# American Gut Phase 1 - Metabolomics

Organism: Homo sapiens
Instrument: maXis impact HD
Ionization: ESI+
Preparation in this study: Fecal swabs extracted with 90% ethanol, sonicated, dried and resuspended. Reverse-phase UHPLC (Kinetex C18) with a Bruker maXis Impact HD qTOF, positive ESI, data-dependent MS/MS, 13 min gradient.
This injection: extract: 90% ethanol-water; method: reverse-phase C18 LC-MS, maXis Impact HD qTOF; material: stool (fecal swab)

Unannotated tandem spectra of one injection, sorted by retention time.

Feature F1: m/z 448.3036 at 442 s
Product m/z:
85.100 87.040 95.089 98.981 99.082 109.101 133.087 135.116 182.089 183.168 190.171 228.147 255.229 281.152 283.262 284.268 421.241 441.285
RelativeIntensity:
8.1 6.4 3.6 7.5 4.2 3.9 8.2 3.4 5.1 6.9 4.8 5.4 10.8 12.9 100.0 18.9 5.1 4.2

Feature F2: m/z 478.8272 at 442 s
Product m/z:
87.041 89.059 98.983 123.119 125.131 137.133 144.081 156.071 177.111 215.160 222.138 241.244 283.191 283.264 284.266 446.218 463.361 470.309
RelativeIntensity:
6.4 6.1 6.2 4.5 3.9 3.9 5.1 4.7 6.7 3.9 3.7 3.9 5.6 100.0 24.9 5.8 3.7 7.2

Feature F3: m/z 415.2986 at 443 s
Product m/z:
89.059 95.082 97.102 114.134 131.090 133.085 149.131 150.058 177.110 179.115 221.140 235.244 265.162 283.262 355.281 365.277 371.224 395.299
RelativeIntensity:
41.9 6.6 10.4 5.2 7.8 34.3 5.8 13.4 7.0 6.4 8.2 6.4 5.6 100.0 6.8 5.2 6.4 7.2

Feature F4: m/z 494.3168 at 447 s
Product m/z:
89.059 95.084 133.086 155.097 173.086 178.070 255.233 283.234 283.264 284.267 285.277 309.280 310.286 311.278 377.215 440.839 456.270 494.316
RelativeIntensity:
17.2 4.9 10.2 4.6 4.3 4.5 10.7 6.6 100.0 49.9 4.3 7.1 7.9 4.3 4.2 6.1 4.6 31.7

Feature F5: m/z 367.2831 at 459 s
Product m/z:
138.055 235.127 324.965 349.316 365.102 367.284
RelativeIntensity:
6.9 4.2 6.5 7.9 4.6 100.0

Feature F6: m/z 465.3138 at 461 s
Product m/z:
127.121 135.098 137.134 166.091 179.107 185.091 195.124 222.160 228.042 375.233 405.292 406.177 406.317 425.338 427.146 439.278 463.362 465.320
RelativeIntensity:
7.1 5.9 6.1 6.3 7.7 5.3 5.9 7.3 4.7 5.1 26.5 5.1 10.4 6.9 6.5 6.7 5.3 100.0

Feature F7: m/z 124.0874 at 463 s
Product m/z:
84.040 124.087
RelativeIntensity:
2.1 100.0

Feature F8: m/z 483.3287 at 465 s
Product m/z:
115.080 133.088 135.117 185.099 284.269 351.725 383.368 408.394 416.306 417.322 421.319 423.342 435.468 439.183 460.116 481.254 481.350 483.327
RelativeIntensity:
2.8 8.2 5.5 4.3 3.4 6.2 4.8 5.9 3.6 3.9 8.0 4.1 3.7 4.8 3.4 11.4 96.2 100.0

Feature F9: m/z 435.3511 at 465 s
Product m/z:
96.092 98.984 99.084 116.996 135.007 146.910 152.097 159.024 198.992 227.209 235.240 255.224 267.168 267.182 269.038 351.187 396.810 433.372
RelativeIntensity:
7.2 100.0 6.8 23.2 5.3 4.8 5.8 4.6 6.3 9.2 5.6 5.6 6.3 6.8 5.8 5.6 6.3 6.5

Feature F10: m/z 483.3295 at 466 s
Product m/z:
87.045 121.102 246.073 247.202 265.111 285.231 304.295 347.282 350.212 369.012 463.311 475.545 476.844 480.360 481.348 483.333
RelativeIntensity:
5.1 6.4 4.8 4.4 6.8 6.4 4.2 4.8 4.8 7.3 4.0 4.6 6.4 4.0 96.5 100.0

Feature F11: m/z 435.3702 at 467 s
Product m/z:
80.053 98.985 103.048 116.992 133.081 147.074 153.057 217.094 283.080 283.271 284.269 297.285 361.237 391.345 415.353 433.295
RelativeIntensity:
6.8 100.0 5.4 11.0 11.0 4.2 6.8 6.3 5.6 4.0 5.4 4.9 4.4 6.3 3.7 8.9

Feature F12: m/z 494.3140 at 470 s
Product m/z:
82.075 89.061 123.115 133.095 137.096 162.132 163.906 171.136 227.197 236.226 255.236 280.259 297.280 311.294 312.288 422.983 457.359 494.313
RelativeIntensity:
9.1 9.1 11.3 13.8 8.1 9.7 9.7 13.5 20.1 10.7 8.1 8.5 18.2 100.0 10.0 11.9 11.0 46.4

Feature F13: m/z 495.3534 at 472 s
Product m/z:
81.070 87.044 89.060 102.069 133.085 134.090 155.103 177.112 199.123 221.136 265.162 267.271 311.295 312.297 313.299 353.218 355.320 493.350
RelativeIntensity:
2.2 3.7 30.8 3.0 38.5 3.4 3.7 20.1 4.8 9.0 3.6 3.7 100.0 22.2 6.8 2.1 2.6 2.2

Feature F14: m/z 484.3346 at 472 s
Product m/z:
81.029 89.056 99.116 113.134 133.089 144.075 171.144 173.153 177.113 308.924 311.244 311.292 312.295 351.196 351.701 427.253 459.807 481.258
RelativeIntensity:
9.0 15.3 8.7 11.4 10.2 10.8 8.1 8.4 20.4 14.4 8.7 100.0 24.3 7.8 8.7 8.4 8.1 8.4

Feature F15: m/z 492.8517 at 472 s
Product m/z:
87.044 89.060 95.086 97.104 107.071 131.073 133.084 155.101 177.112 199.110 221.144 239.147 267.273 297.282 309.185 311.294 312.299 491.348
RelativeIntensity:
2.7 17.0 3.7 2.8 3.6 2.7 24.4 2.2 9.6 2.4 2.9 4.1 5.4 3.8 3.0 100.0 23.9 2.3

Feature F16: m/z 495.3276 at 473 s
Product m/z:
85.105 89.060 131.069 133.085 134.090 155.099 177.111 178.115 199.126 221.136 267.272 311.294 312.298 313.299 495.324
RelativeIntensity:
2.0 21.6 2.8 17.5 2.7 2.5 12.4 3.5 1.9 4.9 3.4 91.9 16.0 2.3 100.0

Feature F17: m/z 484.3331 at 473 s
Product m/z:
80.948 81.072 83.084 89.059 95.084 113.130 144.077 166.094 177.117 267.268 311.220 311.295 312.295 313.303 351.192 437.235 481.256 481.349
RelativeIntensity:
3.0 2.9 6.7 14.7 4.8 5.5 3.3 5.7 4.7 6.7 3.1 100.0 11.8 4.2 2.9 4.4 7.3 4.6

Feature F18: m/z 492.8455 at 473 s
Product m/z:
87.044 89.060 95.083 133.085 155.100 177.112 265.169 267.272 311.294 312.299 313.301 436.686 484.331
RelativeIntensity:
4.5 21.3 2.5 19.2 2.8 9.5 2.1 3.3 100.0 20.4 2.5 2.1 2.2

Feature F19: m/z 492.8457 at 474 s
Product m/z:
83.050 89.058 109.099 133.074 177.112 267.264 268.271 311.296 312.300 326.240 337.837 488.529
RelativeIntensity:
2.4 6.1 2.4 2.2 11.5 4.9 3.1 100.0 12.5 2.1 2.2 2.2

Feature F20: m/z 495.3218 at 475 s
Product m/z:
89.060 100.085 133.087 142.093 168.108 177.112 221.138 249.241 267.184 267.271 298.171 311.296 312.296 441.412 477.780 492.836 493.353 495.323
RelativeIntensity:
4.5 0.8 4.8 0.9 1.5 3.1 1.6 0.8 0.8 1.5 0.7 23.3 5.7 1.0 0.8 0.9 1.4 100.0

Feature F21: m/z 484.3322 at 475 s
Product m/z:
83.087 89.060 95.085 109.102 113.131 133.088 171.011 220.917 232.124 267.267 311.295 312.298 313.305 343.237 350.006 378.209 481.343 482.347
RelativeIntensity:
3.2 5.4 4.3 3.2 3.6 4.0 4.2 3.9 4.3 8.9 100.0 33.6 7.2 3.5 3.0 3.4 6.6 6.1

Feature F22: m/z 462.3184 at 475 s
Product m/z:
83.087 89.058 109.100 122.104 133.087 138.124 200.172 221.134 227.209 267.264 269.273 309.195 311.294 312.299 314.307 318.205 324.972 329.183
RelativeIntensity:
3.5 20.7 3.2 3.0 16.6 3.2 3.9 4.8 3.1 7.5 3.5 3.5 100.0 21.0 2.7 4.2 3.9 4.1

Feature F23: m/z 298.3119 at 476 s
Product m/z:
95.086 119.086 214.255 234.049 251.238 256.260 258.264 283.018 296.298 298.308
RelativeIntensity:
6.9 5.1 7.2 8.4 6.6 16.5 11.4 6.9 9.9 100.0

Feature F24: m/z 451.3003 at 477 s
Product m/z:
89.059 95.087 97.105 98.984 167.179 177.117 183.173 240.110 265.162 311.297 312.303 371.239 393.327 422.194 448.135 448.791 449.193 451.300
RelativeIntensity:
11.6 11.0 11.0 7.6 7.9 8.8 15.6 11.0 9.1 56.7 10.7 8.2 8.8 10.7 9.8 24.4 10.7 100.0

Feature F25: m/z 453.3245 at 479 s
Product m/z:
97.100 98.984 165.087 166.951 171.136 204.076 246.980 254.021 309.268 311.297 387.733 435.356 451.294 453.328
RelativeIntensity:
9.2 13.2 8.4 12.7 4.9 10.5 5.7 8.6 4.6 4.6 5.9 11.1 23.7 100.0

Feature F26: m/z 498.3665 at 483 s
Product m/z:
95.012 117.090 133.106 136.123 171.128 180.981 199.165 217.196 218.865 261.270 311.296 335.334
RelativeIntensity:
16.3 24.5 17.3 11.5 12.5 10.1 13.0 14.4 11.1 15.4 100.0 8.7

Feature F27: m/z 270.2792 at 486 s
Product m/z:
83.084 95.075 228.260 255.113 267.935 270.277
RelativeIntensity:
2.1 2.8 2.5 3.3 2.6 100.0

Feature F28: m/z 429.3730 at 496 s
Product m/z:
119.083 137.093 148.114 149.042 149.094 161.101 165.092 173.095 177.092 191.096 205.118 284.263 305.108 406.870 411.356 424.274 427.297 429.375
RelativeIntensity:
12.4 15.1 11.4 10.7 13.7 9.4 72.9 9.7 12.4 9.7 9.4 10.7 10.0 11.7 27.8 11.0 38.8 100.0

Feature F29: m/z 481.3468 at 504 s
Product m/z:
85.102 88.048 110.103 125.122 133.090 137.132 175.121 200.108 211.047 262.259 264.273 283.286 403.148 438.372 461.418 478.434 479.367 481.349
RelativeIntensity:
5.5 6.3 6.5 6.0 6.0 6.8 7.3 8.5 5.8 10.8 11.3 6.3 6.5 5.5 9.5 7.8 11.3 100.0

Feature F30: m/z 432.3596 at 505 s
Product m/z:
98.984 135.083 151.076 152.083 165.087 175.117 190.093 190.151 191.104 197.015 203.105 208.912 210.986 238.109 297.783 311.321 429.184 432.365
RelativeIntensity:
100.0 8.3 16.0 19.4 6.9 9.4 7.4 7.1 30.3 13.4 7.4 6.9 6.9 6.9 9.1 6.9 8.6 34.6

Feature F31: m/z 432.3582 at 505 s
Product m/z:
98.944 98.985 143.112 151.075 157.120 163.082 175.077 177.169 191.108 192.110 240.070 247.124 283.258 297.186 325.304 378.324 430.257 432.360
RelativeIntensity:
10.9 100.0 5.2 4.7 4.7 4.4 7.0 8.7 26.7 7.7 4.7 4.2 5.4 4.9 5.7 4.7 6.7 41.6

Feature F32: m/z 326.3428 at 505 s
Product m/z:
83.088 133.080 147.118 163.113 172.112 199.152 225.156 237.114 284.304 285.295 326.344
RelativeIntensity:
9.9 9.6 7.7 12.4 7.7 5.3 9.3 5.9 13.6 13.6 100.0

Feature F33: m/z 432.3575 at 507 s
Product m/z:
80.972 98.984 116.989 133.083 135.080 138.100 151.054 165.104 190.100 198.996 229.001 267.177 268.082 325.319 387.361 414.416 430.374 432.356
RelativeIntensity:
4.5 100.0 5.1 5.1 4.7 4.7 4.5 6.1 13.1 7.3 4.3 6.1 4.5 6.1 3.9 5.7 3.9 10.8

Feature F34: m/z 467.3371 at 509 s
Product m/z:
87.047 89.060 107.963 169.031 241.101 245.243 264.794 319.093 345.348 347.303 353.165 358.071 407.197 432.374 464.374 465.343 465.372 467.338
RelativeIntensity:
7.0 4.6 5.5 4.8 6.4 6.6 3.9 6.1 4.2 4.6 4.0 3.5 3.7 4.4 6.8 6.8 9.6 100.0

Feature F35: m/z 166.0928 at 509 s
Product m/z:
123.128 124.088 125.081 148.090
RelativeIntensity:
16.8 100.0 16.3 12.2

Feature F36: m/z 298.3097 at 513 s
Product m/z:
87.043 150.069 201.129 222.181 237.151 238.023 298.314
RelativeIntensity:
4.0 6.4 5.2 4.2 8.0 6.2 100.0

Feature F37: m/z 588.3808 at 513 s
Product m/z:
95.085 117.087 123.113 125.068 133.090 155.107 227.199 228.203 285.824 291.224 526.420 558.013 585.303 585.414 585.915 586.401 586.438 588.388
RelativeIntensity:
13.4 13.4 16.9 10.0 17.4 10.9 98.6 28.9 10.6 10.3 12.6 15.1 10.6 18.9 14.3 25.4 16.6 100.0

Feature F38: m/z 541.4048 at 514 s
Product m/z:
87.044 99.115 162.913 173.149 175.133 199.153 250.222 275.118 282.283 299.300 327.219 339.833 359.093 374.075 538.542 539.293 539.395 541.412
RelativeIntensity:
11.1 7.7 6.2 11.6 7.7 7.9 6.4 7.4 9.7 14.1 6.2 9.2 7.9 6.4 13.1 10.4 8.2 100.0

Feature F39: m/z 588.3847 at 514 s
Product m/z:
101.070 115.109 117.092 173.150 203.126 227.197 228.204 255.218 255.235 310.289 345.351 374.232 585.864 585.901 586.039 586.084 586.418 588.387
RelativeIntensity:
7.5 10.3 21.5 8.4 5.7 47.9 14.4 6.1 6.6 6.0 5.7 5.8 10.6 23.2 5.7 6.8 10.7 100.0

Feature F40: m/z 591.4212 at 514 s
Product m/z:
89.055 101.061 115.114 117.090 154.108 173.158 175.134 191.127 233.177 310.314 334.240 475.351 532.374 588.384 588.892 589.387 589.885 591.421
RelativeIntensity:
8.7 12.2 8.0 48.4 14.2 13.8 15.8 13.5 11.6 31.1 10.7 7.8 8.0 100.0 43.6 45.1 13.1 48.0

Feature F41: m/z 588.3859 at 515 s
Product m/z:
87.043 95.086 111.115 115.111 117.089 173.145 227.206 228.207 233.174 257.180 283.264 291.201 526.420 585.906 586.046 586.199 586.416 588.385
RelativeIntensity:
7.5 5.2 4.8 13.3 10.6 5.5 12.6 5.1 10.5 5.8 5.0 9.6 5.5 15.7 4.8 5.4 19.3 100.0

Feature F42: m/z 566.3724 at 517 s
Product m/z:
89.061 200.171 227.202 240.124 281.299 282.283 310.314 311.307 331.304 351.267 423.177 429.300 563.364 563.409 563.898 564.307 564.396 566.375
RelativeIntensity:
4.8 4.5 13.4 5.5 6.1 16.7 21.0 9.0 3.9 4.6 5.4 4.6 6.1 4.2 6.6 4.3 17.2 100.0

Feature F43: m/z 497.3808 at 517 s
Product m/z:
98.981 111.116 116.994 139.150 153.000 160.077 184.125 235.224 267.175 283.261 319.329 375.380 427.325 436.355 439.373 478.421 483.368 497.386
RelativeIntensity:
24.0 10.6 8.6 8.2 7.5 18.8 7.9 8.9 17.8 7.2 7.5 7.9 7.5 13.0 8.9 7.9 7.2 100.0

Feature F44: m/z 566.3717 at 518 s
Product m/z:
102.068 135.116 149.135 183.176 190.899 217.188 227.199 228.207 282.277 310.307 325.253 403.283 507.317 548.508 562.234 563.380 564.355 566.374
RelativeIntensity:
9.3 6.9 6.2 11.1 6.9 7.3 29.6 9.5 20.6 22.1 8.2 7.5 7.7 6.0 6.2 8.9 7.1 100.0

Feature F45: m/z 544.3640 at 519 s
Product m/z:
107.066 117.094 153.092 171.140 176.145 181.111 214.153 249.257 291.239 311.276 313.206 314.205 336.196 371.249 487.387 503.302 541.402 544.357
RelativeIntensity:
6.3 8.1 6.7 7.4 7.2 7.6 6.7 6.5 8.5 6.0 6.7 6.9 8.7 8.3 8.1 7.4 10.3 100.0

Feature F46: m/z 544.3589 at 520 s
Product m/z:
85.100 97.101 107.029 125.136 133.087 145.123 175.132 203.122 227.200 228.219 244.171 264.280 273.189 380.747 425.211 448.407 453.225 541.538
RelativeIntensity:
55.2 43.1 46.6 41.4 43.1 44.8 53.5 53.5 100.0 39.6 41.4 51.7 39.6 41.4 46.6 50.0 46.6 51.7

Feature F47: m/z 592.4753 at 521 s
Product m/z:
87.044 115.116 117.092 175.138 199.146 199.169 200.173 227.200 228.205 232.185 248.111 280.238 310.310 397.250 578.488 589.407 590.488 592.478
RelativeIntensity:
5.4 9.2 9.0 13.1 5.7 94.8 12.3 100.0 14.9 6.2 7.0 5.7 27.0 13.6 5.6 8.7 5.4 40.1

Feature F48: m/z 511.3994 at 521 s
Product m/z:
109.100 174.091 176.962 227.201 229.141 257.271 266.192 271.270 327.203 466.705 508.201 508.539 509.272 509.350 509.388 509.489 509.546 511.397
RelativeIntensity:
6.6 8.8 7.2 22.6 6.4 6.4 6.4 8.8 6.6 9.0 9.0 22.6 19.2 8.2 8.8 6.9 9.0 100.0

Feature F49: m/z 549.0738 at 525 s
Product m/z:
117.088 121.105 137.104 159.139 171.141 175.133 198.156 199.170 227.200 228.201 233.173 255.221 263.264 296.254 546.370 546.489 547.268 547.357
RelativeIntensity:
65.4 11.8 13.3 11.0 10.6 83.3 12.5 51.7 100.0 28.1 25.1 10.6 17.1 12.5 12.5 14.8 20.2 11.0

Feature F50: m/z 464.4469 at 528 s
Product m/z:
97.101 133.086 151.098 178.164 227.201 236.238 252.269 264.267 265.018 265.269 282.284 283.102 283.274 356.060 420.177 446.429 446.457 464.449
RelativeIntensity:
5.8 6.9 5.1 6.2 11.1 5.1 8.3 100.0 5.3 17.5 5.8 6.0 7.8 7.8 7.8 8.1 8.5 52.3

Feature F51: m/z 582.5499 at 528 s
Product m/z:
98.984 149.130 157.125 198.157 252.267 264.268 265.272 281.242 282.277 283.279 435.350 528.517 546.540 564.449 564.534 565.540 566.538 580.429
RelativeIntensity:
3.5 3.9 3.4 9.8 11.3 100.0 12.6 3.8 7.5 4.0 3.2 4.7 6.9 5.7 43.8 16.5 8.2 3.2

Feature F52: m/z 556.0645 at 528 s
Product m/z:
81.031 101.094 117.090 175.134 186.123 215.142 223.059 233.179 273.186 291.218 298.358 313.198 389.266 487.324 553.315 553.406 554.394 554.420
RelativeIntensity:
18.8 7.0 57.3 21.0 16.1 8.6 6.0 11.7 7.8 6.2 5.6 7.3 7.1 8.1 5.8 100.0 11.5 17.2

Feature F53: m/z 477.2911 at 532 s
Product m/z:
98.984 100.986 116.994 147.118 195.114 211.824 253.046 266.751 267.171 278.930 293.077 309.104 365.173 431.356 435.320 435.368 436.368 474.297
RelativeIntensity:
100.0 5.5 10.6 2.1 2.4 2.2 2.4 3.1 9.1 2.3 2.9 4.9 6.9 2.4 3.4 10.6 3.8 2.3

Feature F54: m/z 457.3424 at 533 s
Product m/z:
133.099 190.104 214.096 229.036 295.109 311.185 455.335 457.339
RelativeIntensity:
5.9 5.9 5.7 4.6 4.6 4.6 16.2 100.0

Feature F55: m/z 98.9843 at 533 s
Product m/z:
98.059 98.983 99.057 99.074
RelativeIntensity:
13.0 100.0 15.8 4.7

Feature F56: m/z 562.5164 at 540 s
Product m/z:
84.042 124.089 125.074 175.133 271.167 280.267 281.267 281.296 282.280 283.272 299.301 309.331 310.311 311.316 327.335 559.379 560.387 562.521
RelativeIntensity:
3.9 6.1 6.7 3.9 4.1 3.9 4.2 23.5 93.1 6.3 24.9 12.2 100.0 15.5 12.2 6.7 4.6 5.9

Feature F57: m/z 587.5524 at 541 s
Product m/z:
81.031 87.045 99.081 117.091 157.102 175.133 214.152 215.143 227.205 233.174 548.546 549.547 566.548 567.550 584.575 585.467 585.591 587.550
RelativeIntensity:
13.2 14.1 10.9 30.4 10.0 14.6 8.0 8.4 13.6 12.3 27.1 13.2 55.2 19.1 13.9 22.9 9.5 100.0

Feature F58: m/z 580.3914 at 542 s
Product m/z:
81.031 186.128 227.198 244.169 267.176 280.273 282.282 296.253 297.267 298.275 308.290 324.290 327.341 389.271 562.514 563.558 578.403 580.390
RelativeIntensity:
14.3 11.2 10.1 12.0 12.4 12.2 28.5 10.1 9.7 8.5 8.3 17.1 10.7 11.8 8.7 8.9 10.3 100.0

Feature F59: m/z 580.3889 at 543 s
Product m/z:
98.985 117.094 118.098 175.131 186.127 200.118 255.226 279.179 282.282 302.207 324.289 341.326 359.754 447.271 536.518 577.381 578.390 580.391
RelativeIntensity:
20.5 27.1 20.5 12.0 11.6 15.1 16.8 13.7 24.7 11.6 14.0 13.0 14.7 11.6 12.0 13.4 18.5 100.0

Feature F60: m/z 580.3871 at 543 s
Product m/z:
115.074 117.090 137.106 144.078 151.099 228.202 281.298 282.275 283.280 302.209 364.993 413.080 429.307 447.296 461.291 525.357 561.488 580.390
RelativeIntensity:
17.3 17.3 9.4 11.3 11.3 9.7 14.8 18.9 12.0 25.5 11.0 19.2 12.3 11.0 11.3 14.8 17.0 100.0
